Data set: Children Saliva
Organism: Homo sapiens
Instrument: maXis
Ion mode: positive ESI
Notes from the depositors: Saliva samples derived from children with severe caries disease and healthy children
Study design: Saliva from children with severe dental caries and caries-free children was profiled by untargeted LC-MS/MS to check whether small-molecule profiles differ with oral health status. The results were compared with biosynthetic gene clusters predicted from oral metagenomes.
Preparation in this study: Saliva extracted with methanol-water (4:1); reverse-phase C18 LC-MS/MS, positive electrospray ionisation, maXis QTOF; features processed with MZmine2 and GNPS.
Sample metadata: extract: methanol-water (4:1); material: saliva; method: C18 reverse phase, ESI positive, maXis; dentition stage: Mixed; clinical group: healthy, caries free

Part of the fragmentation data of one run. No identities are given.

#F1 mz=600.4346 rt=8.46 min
115.1109 83
117.0921 33
173.1523 100
175.1349 26
194.9917 15
207.0966 20
214.1541 21
231.1940 20
233.1712 19
429.2781 16

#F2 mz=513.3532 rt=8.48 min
120.9998 44
124.1217 36
205.1997 36
263.1988 34
268.2317 46
401.2400 51
413.3031 34
457.2845 47
511.3296 40
513.3553 100

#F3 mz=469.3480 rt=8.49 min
109.1033 5
161.1342 5
189.0278 6
245.0925 27
301.1562 100
301.2401 7
302.1595 14
427.3572 5
467.3466 7
469.3419 86

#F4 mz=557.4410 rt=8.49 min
123.1228 16
163.0731 26
177.0849 11
218.1263 11
420.3931 14
449.3598 15
486.4230 24
525.4097 15
555.4345 24
557.4361 100

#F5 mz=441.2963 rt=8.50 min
97.1137 18
121.1008 15
159.0816 15
186.0166 14
194.1966 17
329.1736 14
423.3502 17
425.3562 14
439.3570 22
441.3014 100

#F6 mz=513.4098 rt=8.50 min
152.1496 5
205.1941 10
245.0966 5
273.1700 6
329.1715 8
401.2289 7
467.3093 6
510.5061 7
511.3466 10
513.4106 100

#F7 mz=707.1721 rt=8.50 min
256.1099 15
338.3398 15
493.3854 15
525.3058 21
540.2589 16
599.4267 18
652.4041 18
704.4104 16
705.4586 17
707.1721 100

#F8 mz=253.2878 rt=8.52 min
86.1054 100
99.1074 94
109.1010 98
183.1000 48
194.8354 37
213.0959 23
237.2247 100

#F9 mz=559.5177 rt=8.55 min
123.1206 11
157.1043 11
224.2131 8
401.2280 10
486.4321 22
487.4382 25
513.3547 24
514.3519 11
557.3591 8
559.5240 100

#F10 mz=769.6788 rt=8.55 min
179.0007 36
180.0056 11
195.9929 7
210.9911 5
213.0047 6
228.9998 17
230.9715 7
767.1317 9
768.1533 7
769.6734 100

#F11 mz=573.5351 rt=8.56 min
123.1150 11
195.1099 7
222.1458 6
434.3950 5
500.4395 20
501.3934 4
501.4529 16
502.4590 15
513.3541 6
573.5336 100

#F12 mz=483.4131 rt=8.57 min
101.0724 35
139.1514 46
147.1202 36
184.2050 76
228.1963 39
329.1752 100
416.2574 34
441.3052 95
481.2634 37
481.3584 47

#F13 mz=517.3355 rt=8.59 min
83.0818 4
120.9936 3
212.1707 3
257.2085 3
372.2977 3
444.2579 3
499.4977 3
514.4360 4
515.4439 8
517.3314 100

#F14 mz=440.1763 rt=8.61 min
165.9814 15
167.9968 38
199.9677 48
200.9673 23
253.9735 30
271.9848 21
371.2946 15
400.2636 16
420.3354 15
440.1699 100

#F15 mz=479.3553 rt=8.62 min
181.1950 13
221.1346 18
239.1430 14
329.3222 12
437.2935 13
441.2902 15
459.2820 12
477.3899 22
477.4298 16
479.3590 100

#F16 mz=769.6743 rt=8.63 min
164.9866 11
178.9993 22
180.9767 12
188.0744 6
197.0120 12
214.9840 12
226.0740 6
228.9996 13
519.2892 7
769.6685 100

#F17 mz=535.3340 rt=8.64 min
97.1007 18
109.1032 15
120.9920 15
137.1340 17
215.0085 21
254.2394 27
282.2744 19
355.0717 17
533.3837 17
535.3364 100

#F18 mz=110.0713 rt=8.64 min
99.5128 16
110.0705 100

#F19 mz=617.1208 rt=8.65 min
101.0701 6
173.1551 13
175.1294 4
209.0320 5
225.0628 7
290.2286 5
297.0874 5
372.1011 6
615.5939 8
617.1175 100

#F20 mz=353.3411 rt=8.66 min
95.0898 30
111.1222 40
285.2834 34
286.2612 25
313.3091 21
330.3187 19
335.3713 21
337.3006 21
351.3591 22
353.3412 100

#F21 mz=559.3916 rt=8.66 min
101.0722 24
195.1433 17
373.1994 50
429.2550 47
485.3199 87
486.3126 33
541.3804 100
542.3870 48
557.1452 24
559.3870 24

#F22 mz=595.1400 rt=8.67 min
223.0628 25
281.0500 59
282.0583 22
297.0815 44
299.0616 100
300.0636 21
355.0708 99
356.0692 31
357.0655 31
371.1020 28

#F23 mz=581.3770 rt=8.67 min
139.1120 9
147.0653 13
457.2672 9
476.0236 12
515.3284 13
539.3275 31
540.3218 15
563.0787 27
564.0541 10
581.3695 100

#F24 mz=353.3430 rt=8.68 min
111.1174 60
114.1285 81
127.1502 62
139.1512 73
193.1929 62
285.2744 68
292.2072 77
315.3054 62
351.3221 99
351.3437 100

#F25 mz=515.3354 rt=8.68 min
120.9962 14
307.1075 15
308.1165 15
341.2984 13
363.1760 25
419.2383 11
475.2948 11
497.4894 11
513.3609 21
515.3309 100

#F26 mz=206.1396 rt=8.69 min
76.0761 100
103.0819 81
105.0681 71
147.0540 79
162.0818 82
188.1213 9

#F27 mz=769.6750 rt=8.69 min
164.9823 6
179.0007 17
180.9815 7
194.9950 10
195.9965 8
197.0094 6
213.0022 5
249.0822 7
433.2865 5
769.6716 100

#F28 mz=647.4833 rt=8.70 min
101.0945 18
115.0756 16
115.1119 81
117.0911 100
173.1534 89
175.1319 61
231.1954 19
233.1734 60
291.2165 22
407.2989 16

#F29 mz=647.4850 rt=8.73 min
115.1117 68
116.1170 15
117.0914 99
173.1538 100
174.1571 15
175.1324 94
231.1971 18
233.1746 49
291.2151 20
349.2548 17

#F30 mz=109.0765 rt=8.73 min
108.0546 10
108.0714 8
109.0755 100

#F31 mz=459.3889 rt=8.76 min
169.1926 10
201.1640 12
241.2109 10
274.1807 11
439.3842 13
441.3795 13
443.3931 15
457.3347 11
457.3719 24
459.3916 100

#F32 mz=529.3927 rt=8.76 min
104.9992 34
111.1147 46
167.1744 31
303.1150 56
359.1793 32
415.2371 72
416.2433 35
471.3055 66
527.3726 48
529.3909 100

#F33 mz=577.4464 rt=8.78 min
123.1170 19
251.0502 15
355.0732 12
363.1845 12
419.2361 11
475.2922 10
502.4601 15
520.3484 14
575.5560 100
577.4418 92

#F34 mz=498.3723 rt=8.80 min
159.0226 42
215.0833 100
216.0861 8
271.1445 53
272.1494 10
355.2946 9
439.3315 52
440.3277 11
453.3465 8
475.3963 9

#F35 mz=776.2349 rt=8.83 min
223.0626 28
225.0410 25
281.0502 28
299.0614 39
341.0180 27
342.0157 23
355.0713 91
371.1010 100
372.1016 23
445.1179 34

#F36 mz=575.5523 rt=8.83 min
123.1182 11
137.1357 9
321.2412 7
419.2309 7
500.4456 7
501.4448 9
502.4673 28
504.4766 9
573.5308 25
575.5480 100

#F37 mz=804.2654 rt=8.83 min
239.0895 80
273.1928 100
281.0883 87
383.0655 57
391.2742 67
657.4895 59
730.1568 60
731.3207 67
801.4918 60
802.5017 71

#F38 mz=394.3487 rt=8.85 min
109.0992 32
153.1412 18
153.1798 16
178.0851 16
198.1716 15
208.0954 20
261.2560 20
334.3503 16
377.3739 15
394.3445 100

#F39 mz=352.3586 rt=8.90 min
82.9433 11
97.1003 10
161.0910 7
228.0736 10
268.1374 6
309.9553 4
333.3281 7
336.1647 8
352.3575 100

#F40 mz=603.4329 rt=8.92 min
105.0006 38
177.0865 49
207.0999 61
213.0076 23
313.2387 28
345.2042 39
476.2923 22
601.4790 46
601.5594 46
603.4322 100

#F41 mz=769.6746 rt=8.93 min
164.9860 21
179.0009 20
180.0004 5
194.9971 23
195.9941 6
197.0097 8
215.0000 5
435.2822 6
767.4666 8
769.6719 100

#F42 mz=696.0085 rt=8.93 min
115.1151 68
117.0890 65
124.0845 62
289.2197 80
371.2501 79
526.2566 66
659.4586 61
680.6652 61
693.4925 74
695.9993 100

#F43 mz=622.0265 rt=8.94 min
228.9211 6
309.9672 6
335.2243 17
393.9729 5
413.9857 10
442.2208 5
455.2144 7
477.9983 9
540.0073 7
622.0286 100

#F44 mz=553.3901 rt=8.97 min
101.0688 5
125.1284 5
139.0720 6
142.0910 5
155.1260 5
313.1794 26
314.1874 13
385.1985 8
550.6281 15
553.3912 100

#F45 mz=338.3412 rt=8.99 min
95.0852 14
97.0895 8
128.1076 10
137.1295 7
163.1467 7
170.1564 9
184.1644 8
321.2828 7
321.3138 14
338.3444 100

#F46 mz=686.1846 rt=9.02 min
223.0641 42
224.0640 29
266.9983 28
281.0482 56
299.0625 28
355.0692 82
356.0706 38
371.1010 42
372.0974 36
686.1804 100

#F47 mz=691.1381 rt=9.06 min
223.0569 8
244.1851 7
267.9984 7
277.8521 8
283.0556 8
299.0772 17
373.1043 11
374.0957 11
426.0853 7
691.1371 100

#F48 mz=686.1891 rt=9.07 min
223.0637 33
285.0236 27
299.0637 25
301.0595 31
355.0702 70
357.0701 37
371.1028 100
372.0998 43
373.0791 25
686.1818 31

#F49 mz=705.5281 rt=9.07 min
115.0746 41
115.1111 59
117.0909 100
142.0907 14
173.1169 15
173.1525 89
175.1327 68
233.1772 50
291.2080 13
350.2594 14

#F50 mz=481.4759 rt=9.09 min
215.2146 30
282.2812 27
282.2989 19
285.1095 19
299.3016 40
371.3787 20
420.9535 24
448.4563 20
460.4174 31
481.4763 100

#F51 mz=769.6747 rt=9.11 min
164.9866 6
179.0026 19
180.9859 11
194.9962 26
197.0111 8
200.9857 7
229.0063 9
263.0983 5
767.4944 5
769.6756 100

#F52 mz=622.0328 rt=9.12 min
81.0330 9
243.1941 8
246.9252 9
274.9380 8
331.9509 14
524.8276 10
567.3746 8
619.3938 8
619.5997 8
622.0280 100

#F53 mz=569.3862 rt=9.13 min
97.1024 5
98.0950 5
195.1034 5
282.2876 12
284.2943 5
311.3145 6
328.3461 5
566.5505 5
567.3721 5
569.3878 100

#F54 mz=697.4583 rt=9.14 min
166.1045 26
175.1495 37
193.1563 59
221.1494 38
363.1668 28
567.3224 30
679.4465 100
695.4595 54
695.5464 30
697.4573 72

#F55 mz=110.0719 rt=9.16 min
109.0452 30
109.0713 28
110.0730 100
110.1344 5

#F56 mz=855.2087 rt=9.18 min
298.0848 11
299.0679 14
355.0671 15
356.0667 14
357.0687 14
371.0998 14
372.0907 10
431.0862 10
446.1201 9
855.2030 100

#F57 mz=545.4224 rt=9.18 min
105.0000 32
119.0153 14
153.1627 12
177.0196 10
345.2128 11
359.2268 15
363.2149 10
527.4726 16
531.3195 10
545.4189 100

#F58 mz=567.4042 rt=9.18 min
82.9452 14
282.2806 62
299.3044 17
310.3101 40
313.1752 18
315.1756 15
327.3378 22
565.4792 14
565.5579 100
567.4094 41

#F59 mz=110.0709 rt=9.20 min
109.0759 79
110.0708 100
110.4977 4

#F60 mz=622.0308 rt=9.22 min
181.1536 5
213.1474 6
309.9606 6
351.9586 6
352.9541 5
540.0185 6
591.8290 6
620.3138 5
620.4520 5
622.0278 100
